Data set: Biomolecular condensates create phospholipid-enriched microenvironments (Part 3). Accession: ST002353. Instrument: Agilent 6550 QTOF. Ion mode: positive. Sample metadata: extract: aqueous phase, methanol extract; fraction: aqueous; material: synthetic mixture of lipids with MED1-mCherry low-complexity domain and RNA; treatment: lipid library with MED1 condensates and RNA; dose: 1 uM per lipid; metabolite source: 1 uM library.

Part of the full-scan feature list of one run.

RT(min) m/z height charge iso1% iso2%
14.19 42.032 2.4e4 - - -
14.19 420.332 1.1e4 - - -
14.20 112.086 3.4e4 - - -
14.20 58.064 1.6e4 - - -
14.20 481.302 1.1e4 - - -
14.20 209.153 1.1e4 - - -
14.22 365.255 3.1e4 - - -
14.22 449.147 2.9e4 - - -
14.22 83.060 1.1e4 - - -
14.23 449.277 1.4e4 - - -
14.25 555.318 1.2e4 - - -
14.32 279.205 1.2e4 - - -
14.38 161.096 1.3e4 - - -
14.53 131.082 1.5e4 - - -
14.63 143.081 1.5e4 - - -
14.71 323.135 3.0e4 - - -
14.71 261.108 2.0e4 - - -
14.75 371.075 3.7e4 - - -
14.76 147.113 2.3e4 - - -
15.11 309.206 1.8e4 - - -
15.33 306.130 2.8e4 - - -
15.74 317.084 1.7e4 - - -
15.76 238.116 2.9e4 - - -
15.76 131.081 2.5e4 - - -
15.81 119.082 2.9e4 - - -
15.92 279.160 1.6e4 - - -
16.37 629.152 3.1e4 - - -
16.48 352.155 1.6e4 - - -
16.52 630.156 8.8e3 - - -
16.55 393.057 6.4e3 - - -
16.58 943.225 6.3e3 - - -
16.60 185.164 1.0e4 - - -
16.60 327.209 9.7e3 - - -
16.60 227.160 6.3e3 - - -
16.63 255.232 6.5e3 - - -
16.65 265.180 6.2e3 - - -
16.67 407.073 1.0e4 - - -
16.68 425.290 7.5e3 - - -
16.70 227.200 8.0e3 - - -
16.77 261.110 6.4e3 - - -
